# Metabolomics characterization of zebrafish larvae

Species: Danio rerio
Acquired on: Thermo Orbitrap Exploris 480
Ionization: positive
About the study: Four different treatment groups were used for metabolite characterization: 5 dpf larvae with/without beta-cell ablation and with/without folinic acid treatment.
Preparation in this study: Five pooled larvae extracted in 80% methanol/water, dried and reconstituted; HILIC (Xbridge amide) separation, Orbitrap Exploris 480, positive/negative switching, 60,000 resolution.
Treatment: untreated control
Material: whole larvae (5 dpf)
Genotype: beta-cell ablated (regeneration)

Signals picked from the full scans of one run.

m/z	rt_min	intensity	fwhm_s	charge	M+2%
264.143	7.54	1.2e5	3	-	-
480.018	7.54	9.1e4	5	-	-
98.684	7.54	8.9e4	3	-	-
168.109	7.54	8.6e4	4	-	-
334.092	7.54	7.9e4	3	-	-
112.076	7.54	7.7e4	7	-	-
98.675	7.54	7.4e4	4	-	-
888.456	7.55	7.2e5	5	-	-
495.999	7.55	6.2e5	5	-	-
168.103	7.55	5.0e5	5	-	-
367.150	7.55	4.2e5	5	1	-
170.032	7.55	3.7e5	5	-	-
513.027	7.55	3.6e5	5	-	-
639.073	7.55	3.3e5	5	1	-
214.067	7.55	2.9e5	3	-	-
249.156	7.55	2.7e5	7	-	-
191.066	7.55	2.2e5	4	-	-
574.024	7.55	1.7e5	5	-	-
230.045	7.55	1.7e5	4	-	-
884.682	7.55	1.5e5	5	-	-
358.113	7.55	1.5e5	3	-	-
616.045	7.55	1.4e5	3	-	-
494.996	7.55	1.4e5	3	-	-
883.606	7.55	1.2e5	5	-	-
884.453	7.55	1.1e5	4	-	-
167.099	7.55	1.1e5	4	-	-
891.219	7.55	1.0e5	4	-	-
306.177	7.55	9.8e4	3	-	-
524.955	7.55	9.5e4	5	-	-
293.050	7.55	9.0e4	5	-	-
252.023	7.55	8.7e4	3	-	-
98.975	7.55	8.0e4	9	-	-
604.923	7.55	7.8e4	7	-	-
884.990	7.55	7.7e4	3	-	-
618.983	7.55	7.6e4	7	-	-
154.059	7.56	4.1e5	5	-	-
323.075	7.56	2.8e5	10	-	-
144.102	7.56	2.5e5	6	-	-
888.533	7.56	2.4e5	7	-	-
506.944	7.56	1.8e5	4	-	-
